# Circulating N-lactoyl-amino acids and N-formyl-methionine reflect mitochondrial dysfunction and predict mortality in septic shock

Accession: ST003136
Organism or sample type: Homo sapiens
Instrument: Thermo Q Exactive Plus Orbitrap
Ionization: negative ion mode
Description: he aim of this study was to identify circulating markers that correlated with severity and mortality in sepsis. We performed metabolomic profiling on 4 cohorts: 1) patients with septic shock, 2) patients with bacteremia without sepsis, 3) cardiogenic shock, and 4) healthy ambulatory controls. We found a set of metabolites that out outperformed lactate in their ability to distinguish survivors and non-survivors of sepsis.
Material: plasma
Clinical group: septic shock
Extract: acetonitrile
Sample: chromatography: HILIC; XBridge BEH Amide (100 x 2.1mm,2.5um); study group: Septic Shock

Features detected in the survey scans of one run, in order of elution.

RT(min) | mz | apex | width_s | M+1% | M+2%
3.22 | 337.041 | 3.0e5 | 12 | - | -
3.22 | 195.811 | 2.9e5 | 14 | - | -
3.22 | 220.065 | 2.3e5 | 7 | - | -
3.22 | 269.091 | 2.0e5 | 7 | - | -
3.22 | 280.036 | 1.8e5 | 7 | - | -
3.22 | 443.075 | 1.6e5 | 6 | - | -
3.22 | 243.076 | 1.4e5 | 10 | - | -
3.22 | 229.000 | 1.4e5 | 16 | - | -
3.22 | 112.013 | 1.2e5 | 7 | - | -
3.22 | 302.899 | 1.2e5 | 8 | - | -
3.22 | 100.012 | 1.0e5 | 14 | - | -
3.22 | 266.923 | 8.2e4 | 7 | - | -
3.22 | 217.050 | 7.1e4 | 9 | - | -
3.22 | 192.469 | 6.3e4 | 6 | - | -
3.22 | 292.916 | 4.8e4 | 6 | - | -
3.24 | 152.884 | 1.1e6 | 10 | - | -
3.24 | 101.025 | 9.7e5 | 8 | - | -
3.24 | 136.892 | 8.4e5 | 16 | - | -
3.24 | 111.020 | 4.7e5 | 8 | - | -
3.24 | 407.099 | 4.6e5 | 9 | 24 | -
3.24 | 246.044 | 3.6e5 | 13 | - | -
3.24 | 170.997 | 3.1e5 | 10 | - | -
3.24 | 159.030 | 1.9e5 | 15 | - | -
3.24 | 281.115 | 1.5e5 | 8 | - | -
3.24 | 352.033 | 1.4e5 | 9 | - | -
3.24 | 249.065 | 1.3e5 | 10 | - | -
3.24 | 366.205 | 1.2e5 | 8 | - | -
3.24 | 167.837 | 1.0e5 | 14 | - | -
3.24 | 300.067 | 9.8e4 | 15 | - | -
3.24 | 271.041 | 9.5e4 | 15 | - | -
3.24 | 317.067 | 9.4e4 | 15 | - | -
3.24 | 110.025 | 9.2e4 | 14 | - | -
3.24 | 127.999 | 6.7e4 | 10 | - | -
3.26 | 150.887 | 1.2e6 | 10 | - | -
3.26 | 210.842 | 5.6e5 | 10 | - | -
3.26 | 154.881 | 4.0e5 | 10 | - | -
3.26 | 129.014 | 3.6e5 | 12 | - | -
3.26 | 83.014 | 3.2e5 | 13 | - | -
3.26 | 197.032 | 2.0e5 | 10 | - | -
3.26 | 132.900 | 1.5e5 | 15 | - | -
3.26 | 399.166 | 1.2e5 | 10 | - | -
3.26 | 129.068 | 1.2e5 | 7 | - | -
3.26 | 168.857 | 1.2e5 | 10 | - | -
3.26 | 166.860 | 1.1e5 | 10 | - | -
3.28 | 142.999 | 1.2e6 | 14 | 5 | -
3.28 | 173.009 | 8.4e5 | 14 | 8 | -
3.28 | 214.028 | 8.3e5 | 9 | 14 | 32
3.28 | 113.049 | 8.2e5 | 8 | - | -
3.28 | 162.839 | 6.5e5 | 21 | - | -
3.28 | 186.041 | 6.2e5 | 9 | - | -
3.28 | 211.061 | 5.8e5 | 9 | - | -
3.28 | 134.061 | 5.5e5 | 9 | - | -
3.28 | 213.017 | 5.5e5 | 13 | - | -
3.28 | 388.010 | 5.3e5 | 10 | - | -
3.28 | 98.967 | 4.3e5 | 10 | - | -
3.28 | 266.804 | 4.2e5 | 9 | - | -
3.28 | 390.006 | 3.1e5 | 8 | - | -
3.28 | 207.087 | 2.9e5 | 9 | - | -
3.28 | 284.775 | 2.6e5 | 10 | - | -
3.28 | 257.078 | 2.5e5 | 8 | - | -
3.28 | 326.760 | 2.3e5 | 9 | - | -
3.28 | 215.014 | 2.0e5 | 13 | - | -
3.28 | 272.795 | 1.8e5 | 10 | - | -
3.28 | 288.073 | 1.8e5 | 10 | - | -
3.28 | 164.836 | 1.6e5 | 16 | - | -
3.28 | 349.034 | 1.5e5 | 8 | - | -
3.28 | 244.082 | 1.4e5 | 10 | - | -
3.28 | 291.075 | 1.3e5 | 8 | - | -
3.28 | 342.734 | 1.3e5 | 9 | - | -
3.28 | 342.060 | 1.3e5 | 9 | - | -
3.28 | 315.164 | 1.2e5 | 8 | - | -
3.28 | 169.834 | 1.1e5 | 13 | - | -
3.28 | 302.066 | 1.1e5 | 8 | - | -
3.28 | 245.025 | 1.1e5 | 10 | - | -
3.28 | 229.038 | 1.0e5 | 7 | - | -
3.28 | 344.730 | 1.0e5 | 9 | - | -
3.28 | 384.718 | 9.7e4 | 7 | - | -
3.28 | 301.052 | 9.4e4 | 12 | - | -
3.28 | 324.762 | 9.4e4 | 8 | - | -
3.28 | 398.104 | 9.0e4 | 16 | - | -
3.28 | 385.151 | 8.8e4 | 18 | - | -
3.28 | 387.166 | 7.5e4 | 15 | - | -
3.28 | 261.008 | 6.9e4 | 9 | - | -
3.30 | 257.151 | 1.1e6 | 10 | 13 | -
3.30 | 96.922 | 1.0e6 | 18 | - | -
3.30 | 263.063 | 7.7e5 | 10 | - | -
3.30 | 268.801 | 7.0e5 | 10 | - | -
3.30 | 111.009 | 6.1e5 | 15 | 15 | -
3.30 | 108.902 | 5.7e5 | 15 | - | -
3.30 | 270.798 | 5.0e5 | 9 | - | -
3.30 | 208.845 | 4.0e5 | 10 | - | -
3.30 | 241.012 | 3.2e5 | 12 | - | -
3.30 | 265.061 | 3.0e5 | 9 | - | -
3.30 | 212.839 | 2.9e5 | 10 | - | -
3.30 | 189.004 | 2.7e5 | 13 | - | -
3.30 | 328.757 | 2.0e5 | 9 | - | -
3.30 | 222.077 | 1.9e5 | 10 | - | -
3.30 | 371.105 | 1.9e5 | 14 | - | -
3.30 | 286.772 | 1.8e5 | 10 | - | -
3.30 | 282.778 | 1.7e5 | 10 | - | -
3.30 | 381.063 | 1.6e5 | 14 | - | -
3.30 | 199.002 | 1.4e5 | 13 | - | -
3.30 | 228.009 | 1.2e5 | 12 | - | -
3.30 | 137.892 | 1.2e5 | 16 | - | -
3.30 | 240.028 | 1.2e5 | 12 | - | -
3.30 | 122.976 | 1.1e5 | 10 | - | -
3.30 | 112.058 | 9.9e4 | 7 | - | -
3.30 | 293.127 | 8.7e4 | 8 | - | -
3.30 | 279.099 | 8.5e4 | 6 | - | -
3.30 | 313.120 | 8.4e4 | 7 | - | -
3.30 | 407.135 | 8.3e4 | 13 | - | -
3.30 | 191.035 | 7.7e4 | 12 | - | -
3.30 | 292.071 | 7.5e4 | 8 | - | -
3.30 | 405.083 | 7.1e4 | 6 | - | -
3.30 | 214.836 | 6.8e4 | 7 | - | -
3.30 | 359.156 | 5.8e4 | 14 | - | -
3.30 | 442.142 | 5.6e4 | 9 | - | -
3.32 | 161.009 | 9.7e5 | 15 | 8 | -
3.32 | 175.025 | 6.9e5 | 13 | 10 | -
3.32 | 103.004 | 5.9e5 | 15 | - | -
3.32 | 259.022 | 5.4e5 | 13 | - | -
3.32 | 158.082 | 5.0e5 | 10 | - | -
3.32 | 293.997 | 4.8e5 | 12 | - | -
3.32 | 433.127 | 4.7e5 | 10 | 23 | 36
3.32 | 261.088 | 4.3e5 | 8 | - | -
3.32 | 72.993 | 3.9e5 | 35 | - | -
3.32 | 110.899 | 3.9e5 | 14 | - | -
3.32 | 258.992 | 3.7e5 | 12 | - | -
3.32 | 313.057 | 3.0e5 | 12 | - | -
3.32 | 475.172 | 2.9e5 | 9 | - | -
3.32 | 261.020 | 2.4e5 | 10 | - | -
3.32 | 495.296 | 2.3e5 | 18 | 31 | -
3.32 | 291.112 | 2.2e5 | 12 | - | -
3.32 | 248.096 | 1.9e5 | 12 | - | -
3.32 | 225.065 | 1.7e5 | 8 | - | -
3.32 | 216.124 | 1.6e5 | 14 | - | -
3.32 | 465.249 | 1.4e5 | 9 | - | -
3.32 | 347.095 | 1.4e5 | 15 | - | -
3.32 | 279.112 | 1.3e5 | 8 | - | -
3.32 | 182.032 | 1.3e5 | 13 | - | -
3.32 | 275.036 | 1.3e5 | 12 | - | -
3.32 | 224.819 | 1.3e5 | 9 | - | -
3.32 | 167.002 | 1.2e5 | 19 | - | -
3.32 | 133.014 | 1.2e5 | 13 | - | -
3.32 | 361.151 | 1.1e5 | 10 | - | -
3.32 | 413.218 | 1.1e5 | 6 | - | -
3.32 | 162.023 | 1.1e5 | 13 | - | -
3.32 | 295.993 | 9.5e4 | 10 | - | -
3.32 | 277.083 | 8.5e4 | 12 | - | -
3.32 | 123.902 | 8.5e4 | 24 | - | -
3.32 | 195.103 | 8.4e4 | 9 | - | -
3.32 | 264.018 | 8.1e4 | 9 | - | -
3.32 | 200.093 | 7.7e4 | 9 | - | -
3.32 | 168.832 | 7.5e4 | 8 | - | -
3.32 | 342.078 | 6.9e4 | 7 | - | -
3.32 | 224.002 | 6.4e4 | 8 | - | -
3.32 | 220.061 | 6.4e4 | 9 | - | -
3.32 | 236.536 | 6.4e4 | 7 | - | -
3.34 | 249.088 | 9.0e5 | 12 | 24 | -
3.34 | 188.093 | 8.7e5 | 13 | 11 | -
3.34 | 135.045 | 8.3e5 | 10 | 12 | -
3.34 | 163.040 | 8.2e5 | 10 | 10 | -
3.34 | 160.842 | 6.6e5 | 20 | - | -
3.34 | 211.049 | 6.4e5 | 8 | - | -
3.34 | 200.035 | 4.5e5 | 7 | - | -
3.34 | 427.080 | 4.2e5 | 12 | 22 | 44
3.34 | 220.971 | 3.5e5 | 12 | - | -
3.34 | 481.219 | 3.4e5 | 8 | - | -
3.34 | 174.964 | 3.0e5 | 26 | - | -
3.34 | 172.098 | 2.7e5 | 10 | - | -
3.34 | 134.037 | 2.6e5 | 9 | - | -
3.34 | 173.057 | 2.6e5 | 9 | - | -
3.34 | 213.046 | 1.9e5 | 8 | - | -
3.34 | 357.159 | 1.8e5 | 16 | - | -
3.34 | 202.032 | 1.7e5 | 7 | - | -
3.34 | 252.124 | 1.6e5 | 7 | - | -
3.34 | 211.031 | 1.5e5 | 7 | - | -
3.34 | 158.939 | 1.4e5 | 15 | - | -
3.34 | 107.050 | 1.2e5 | 22 | - | -
3.34 | 130.957 | 1.1e5 | 46 | - | -
3.34 | 277.089 | 1.0e5 | 8 | - | -
3.34 | 178.034 | 1.0e5 | 10 | - | -
3.34 | 243.009 | 9.9e4 | 10 | - | -
3.34 | 311.077 | 9.8e4 | 13 | - | -
3.34 | 175.001 | 9.3e4 | 13 | - | -
3.34 | 306.040 | 8.4e4 | 12 | - | -
3.34 | 329.153 | 8.2e4 | 13 | - | -
3.34 | 186.077 | 7.8e4 | 14 | - | -
3.34 | 205.035 | 7.8e4 | 10 | - | -
3.34 | 293.109 | 7.2e4 | 10 | - | -
3.34 | 173.968 | 6.6e4 | 8 | - | -
3.34 | 267.992 | 6.4e4 | 6 | - | -
3.36 | 214.997 | 7.2e5 | 13 | - | -
3.36 | 164.840 | 4.1e5 | 12 | - | -
3.36 | 209.034 | 3.8e5 | 8 | - | -
3.36 | 216.993 | 2.4e5 | 14 | - | -
3.36 | 276.978 | 1.8e5 | 36 | - | -
3.36 | 347.038 | 1.4e5 | 7 | - | -
3.36 | 181.062 | 1.4e5 | 6 | - | -
3.36 | 251.004 | 1.3e5 | 21 | - | -
